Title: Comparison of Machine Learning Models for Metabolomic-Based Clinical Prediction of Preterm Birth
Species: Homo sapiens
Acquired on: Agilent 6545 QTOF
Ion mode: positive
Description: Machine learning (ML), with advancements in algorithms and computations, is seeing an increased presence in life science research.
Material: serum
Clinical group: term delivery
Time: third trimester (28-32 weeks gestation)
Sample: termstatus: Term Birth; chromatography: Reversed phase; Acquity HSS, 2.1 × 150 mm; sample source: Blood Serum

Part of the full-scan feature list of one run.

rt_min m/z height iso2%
6.41 727.443 9.6e2 -
6.42 265.104 7.0e2 -
6.42 255.192 1.5e3 -
6.42 375.718 7.1e2 -
6.43 285.130 8.8e2 -
6.43 337.161 3.2e3 -
6.43 134.096 2.3e3 -
6.43 299.182 5.6e2 -
6.44 61.007 9.9e2 -
6.44 252.123 9.5e2 -
6.44 293.195 8.7e2 -
6.44 653.370 5.7e2 -
6.44 329.156 1.5e3 -
6.44 390.253 1.5e3 -
6.44 122.096 1.2e3 -
6.45 293.135 2.9e3 -
6.45 243.156 2.8e3 -
6.46 195.099 1.9e3 -
6.46 397.229 1.6e3 -
6.46 245.131 8.0e2 -
6.47 279.119 9.1e2 -
6.47 341.193 1.6e3 -
6.48 433.275 2.8e3 -
6.48 113.963 1.0e3 -
6.48 246.242 1.6e3 -
6.48 340.209 5.5e2 -
6.49 419.242 1.4e3 -
6.49 192.107 9.1e2 -
6.49 241.177 8.3e2 -
6.49 397.731 6.9e2 -
6.49 241.104 9.3e2 -
6.51 238.177 2.4e3 -
6.51 107.085 1.2e3 -
6.51 214.143 9.8e2 -
6.52 304.028 9.8e2 -
6.53 89.507 2.2e3 -
6.53 302.031 1.6e3 -
6.53 314.231 1.1e3 -
6.53 339.177 8.8e2 -
6.53 441.757 6.2e2 -
6.54 477.302 4.1e3 -
6.54 287.182 9.6e2 -
6.54 219.174 9.1e2 -
6.54 159.116 6.5e2 -
6.54 441.255 1.2e3 -
6.55 193.120 2.3e3 -
6.55 124.551 7.2e2 -
6.56 432.255 2.3e3 -
6.56 522.331 1.1e3 -
6.56 615.279 5.9e2 -
6.56 291.120 7.4e2 -
6.56 275.124 5.7e2 -
6.57 297.130 1.0e3 -
6.57 294.167 9.7e2 -
6.58 121.088 2.5e3 -
6.58 463.269 8.2e2 -
6.58 227.104 3.7e3 -
6.58 219.099 7.9e2 -
6.59 347.159 1.7e3 -
6.59 122.096 1.3e3 -
6.59 263.125 2.1e3 -
6.60 144.138 2.6e3 -
6.60 295.151 2.4e3 -
6.61 261.169 1.8e3 -
6.61 208.133 7.1e2 -
6.62 387.234 2.5e3 -
6.62 243.158 2.1e3 -
6.62 170.575 1.5e3 -
6.62 305.134 1.5e3 -
6.62 285.165 1.5e3 -
6.63 331.208 1.8e3 -
6.63 214.143 1.4e3 -
6.64 263.161 3.7e3 -
6.64 150.062 6.7e2 -
6.64 566.357 1.4e3 -
6.64 285.130 8.0e2 -
6.66 369.141 1.4e3 -
6.67 401.167 2.2e3 -
6.67 142.562 2.0e3 -
6.67 131.002 7.2e2 -
6.67 306.085 6.3e2 -
6.68 227.125 1.9e3 -
6.68 109.101 1.8e3 -
6.68 289.095 1.3e3 -
6.69 311.145 8.6e2 -
6.69 331.151 6.9e2 -
6.70 170.154 1.1e3 -
6.70 653.407 4.2e3 6
6.71 119.086 6.0e2 -
6.71 360.713 7.0e2 -
6.72 271.115 2.4e3 -
6.72 375.234 2.1e3 -
6.73 328.180 6.5e2 -
6.74 265.177 9.1e2 -
6.74 253.177 6.5e2 -
6.74 697.433 2.4e3 -
6.74 347.159 9.9e2 -
6.74 238.144 6.3e2 -
6.75 327.177 4.4e3 -
6.76 269.172 2.0e3 -
6.76 741.459 1.2e3 -
6.76 301.161 9.6e2 -
6.76 360.211 2.0e3 -
6.77 261.109 9.6e2 -
6.77 382.224 3.0e3 -
6.77 253.140 1.5e3 -
6.77 297.130 1.3e3 -
6.77 177.089 1.0e3 -
6.77 257.171 8.9e2 -
6.77 329.192 6.6e2 -
6.77 406.219 6.5e2 -
6.78 419.260 1.2e3 -
6.79 356.218 7.7e2 -
6.79 334.237 4.2e3 -
6.79 237.109 3.7e3 -
6.79 219.174 1.2e3 -
6.79 251.125 1.1e3 -
6.79 112.059 7.1e2 -
6.79 431.260 6.4e2 -
6.80 193.120 1.7e3 -
6.80 123.081 1.2e3 -
6.80 226.973 9.6e2 -
6.80 785.484 6.4e2 -
6.80 183.101 1.1e3 -
6.80 579.333 6.5e2 -
6.81 426.250 2.5e3 -
6.81 404.738 1.1e3 -
6.81 267.120 8.1e2 -
6.81 623.359 6.4e2 -
6.82 210.146 3.5e3 -
6.82 188.164 1.1e3 -
6.82 231.099 8.5e2 -
6.82 126.549 6.6e2 -
6.82 667.385 5.5e2 -
6.82 404.237 2.8e3 -
6.82 345.187 8.1e2 -
6.82 339.177 7.2e2 -
6.82 475.286 6.0e2 -
6.83 448.765 9.4e2 -
6.84 426.752 9.2e2 -
6.84 247.153 5.6e2 -
6.85 292.190 6.1e2 -
6.86 463.286 9.4e2 -
6.86 448.263 2.1e3 -
6.86 470.779 7.8e2 -
6.87 229.119 5.6e2 -
6.87 327.177 2.9e3 -
6.88 315.177 3.8e3 -
6.88 347.159 1.4e3 -
6.88 470.276 1.4e3 -
6.88 205.120 3.7e3 -
6.88 277.141 1.4e3 -
6.88 369.141 1.4e3 -
6.89 492.289 1.2e3 -
6.89 264.161 8.4e2 -
6.89 411.227 5.8e2 -
6.90 325.161 6.6e2 -
6.90 389.213 1.1e3 -
6.91 301.198 2.3e3 -
6.91 259.054 1.1e3 -
6.91 267.157 8.1e2 -
6.91 326.052 7.9e2 -
6.91 492.791 5.9e2 -
6.91 195.138 4.1e3 -
6.91 135.081 1.3e3 -
6.91 319.117 5.6e2 -
6.92 132.550 3.4e3 -
6.92 203.128 2.8e3 -
6.92 142.056 2.6e3 -
6.92 282.101 2.0e3 -
6.92 271.151 1.9e3 -
6.92 112.036 1.7e3 -
6.92 230.175 1.4e3 -
6.92 471.193 1.4e3 -
6.92 355.172 9.2e2 -
6.92 298.073 8.2e2 -
6.92 310.087 7.6e2 -
6.92 514.302 7.5e2 -
6.92 149.541 6.6e2 -
6.92 97.101 5.9e2 -
6.92 157.123 4.1e3 -
6.92 153.091 2.6e3 -
6.92 302.044 1.6e3 -
6.92 107.086 1.3e3 -
6.92 465.177 1.2e3 -
6.92 167.065 1.1e3 -
6.92 304.070 7.0e2 -
6.92 289.141 6.4e2 -
6.92 300.074 5.7e2 -
6.93 287.080 1.2e3 -
6.93 458.159 8.7e2 -
6.93 274.049 7.5e2 -
6.93 205.084 6.9e2 -
6.93 332.069 6.8e2 -
6.93 162.068 6.7e2 -
6.93 244.191 4.2e3 -
6.93 281.135 7.9e2 -
6.93 309.062 6.0e2 -
6.95 295.151 2.3e3 -
6.95 198.185 6.2e2 -
